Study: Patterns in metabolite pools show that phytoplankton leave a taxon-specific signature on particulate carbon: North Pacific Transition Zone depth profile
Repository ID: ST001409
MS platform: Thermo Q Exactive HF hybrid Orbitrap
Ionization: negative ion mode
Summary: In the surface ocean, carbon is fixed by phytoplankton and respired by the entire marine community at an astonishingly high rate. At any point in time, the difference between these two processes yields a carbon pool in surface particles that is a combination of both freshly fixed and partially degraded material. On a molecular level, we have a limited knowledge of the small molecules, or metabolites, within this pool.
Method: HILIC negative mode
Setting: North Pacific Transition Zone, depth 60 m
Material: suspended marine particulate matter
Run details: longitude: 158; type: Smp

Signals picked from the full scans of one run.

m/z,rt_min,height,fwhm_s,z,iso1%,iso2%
227.543,9.72,8.1e4,8,-,-,-
143.034,9.72,5.9e4,23,-,-,-
135.883,9.72,3.5e4,5,-,-,-
140.975,9.74,1.2e5,9,-,-,-
256.237,9.74,4.1e4,8,-,-,-
417.181,9.75,8.0e4,33,-,-,-
194.804,9.77,4.5e5,93,-,-,-
227.547,9.77,9.5e4,15,-,-,-
214.937,9.78,7.7e4,11,-,-,-
138.019,9.78,6.4e4,25,-,-,-
102.055,9.78,4.7e4,5,-,-,-
232.925,9.78,4.7e4,30,-,-,-
147.029,9.78,3.8e4,19,-,-,-
60.983,9.80,3.7e5,10,-,-,-
99.969,9.80,1.6e5,82,-,-,-
100.970,9.80,1.0e5,87,-,-,-
96.921,9.80,8.6e4,20,-,-,-
154.993,9.80,4.6e4,5,-,-,-
68.013,9.81,8.3e4,20,-,-,-
166.063,9.81,6.9e4,6,-,-,-
117.018,9.81,5.7e4,29,-,-,-
202.040,9.81,4.7e4,5,-,-,-
304.016,9.81,4.4e4,14,-,-,-
87.971,9.83,1.4e5,11,-,-,-
107.024,9.83,8.6e4,22,-,-,-
121.051,9.83,7.7e4,17,-,-,-
110.035,9.83,7.6e4,6,-,-,-
147.067,9.83,7.2e4,8,-,-,-
86.024,9.83,6.3e4,15,-,-,-
175.062,9.83,5.2e4,17,-,-,-
208.843,9.84,6.5e4,16,-,-,-
101.035,9.84,5.5e4,8,-,-,-
137.035,9.84,4.0e4,8,-,-,-
111.019,9.86,5.4e4,14,-,-,-
129.091,9.86,5.3e4,15,-,-,-
95.979,9.86,5.2e4,9,-,-,-
172.028,9.86,4.8e4,5,-,-,-
198.060,9.86,4.7e4,6,-,-,-
81.045,9.86,3.8e4,6,-,-,-
158.008,9.86,3.1e4,12,-,-,-
61.001,9.87,2.7e5,12,-,-,-
132.056,9.87,2.2e5,7,-,-,-
145.051,9.87,1.6e5,6,-,-,-
120.056,9.87,9.4e4,27,-,-,-
136.051,9.87,8.2e4,9,-,-,-
95.957,9.87,6.0e4,16,-,-,-
123.055,9.87,4.8e4,20,-,-,-
100.039,9.87,3.0e4,8,-,-,-
61.115,9.89,2.0e5,10,-,-,-
60.976,9.89,4.6e4,4,-,-,-
227.544,9.90,7.9e4,15,-,-,-
180.045,9.90,5.3e4,10,-,-,-
196.801,9.92,3.2e5,91,-,-,-
60.983,9.92,2.3e5,5,-,-,-
188.879,9.92,1.1e5,25,-,-,-
122.951,9.92,4.3e4,25,-,-,-
97.972,9.94,3.6e5,85,-,-,-
98.973,9.95,2.7e5,91,-,-,-
172.911,9.95,3.6e4,14,-,-,-
168.916,9.97,1.3e5,45,-,-,-
82.029,9.97,5.2e4,8,-,-,-
311.170,9.97,4.3e4,14,-,-,-
152.995,9.98,3.9e5,11,-,-,-
149.045,9.98,2.6e5,10,-,-,-
192.806,9.98,2.3e5,89,-,-,-
170.913,9.98,9.5e4,49,-,-,-
186.078,10.00,5.6e4,5,-,-,-
159.067,10.00,5.6e4,5,-,-,-
108.019,10.00,5.1e4,5,-,-,-
60.974,10.01,3.6e4,11,-,-,-
212.940,10.07,1.2e5,9,-,-,-
84.008,10.07,1.2e5,36,-,-,-
61.017,10.07,1.1e5,14,-,-,-
154.993,10.07,9.4e4,9,-,-,-
159.077,10.07,8.6e4,10,-,-,-
115.920,10.07,4.9e4,50,-,-,-
181.071,10.07,4.4e4,12,-,-,-
115.003,10.07,2.2e4,9,-,-,-
196.074,10.09,4.0e4,9,-,-,-
170.996,10.10,1.8e5,27,-,-,-
134.035,10.10,1.0e5,20,-,-,-
227.547,10.10,6.2e4,38,-,-,-
95.024,10.10,5.3e4,21,-,-,-
163.062,10.10,4.7e4,35,-,-,-
304.004,10.10,3.4e4,7,-,-,-
172.911,10.10,3.2e4,5,-,-,-
61.017,10.12,2.1e5,7,-,-,-
61.027,10.12,6.3e4,11,-,-,-
118.040,10.12,5.7e4,37,-,-,-
120.900,10.12,4.6e4,51,-,-,-
137.035,10.12,3.1e4,5,-,-,-
216.056,10.12,2.2e4,5,-,-,-
127.050,10.13,6.9e4,12,-,-,-
60.957,10.13,5.1e4,10,-,-,-
94.924,10.15,4.3e5,43,-,-,-
187.097,10.15,1.1e5,15,-,-,-
61.003,10.15,1.1e5,5,-,-,-
61.036,10.15,4.7e4,26,-,-,-
173.828,10.15,3.4e4,11,-,-,-
108.901,10.15,2.9e4,48,-,-,-
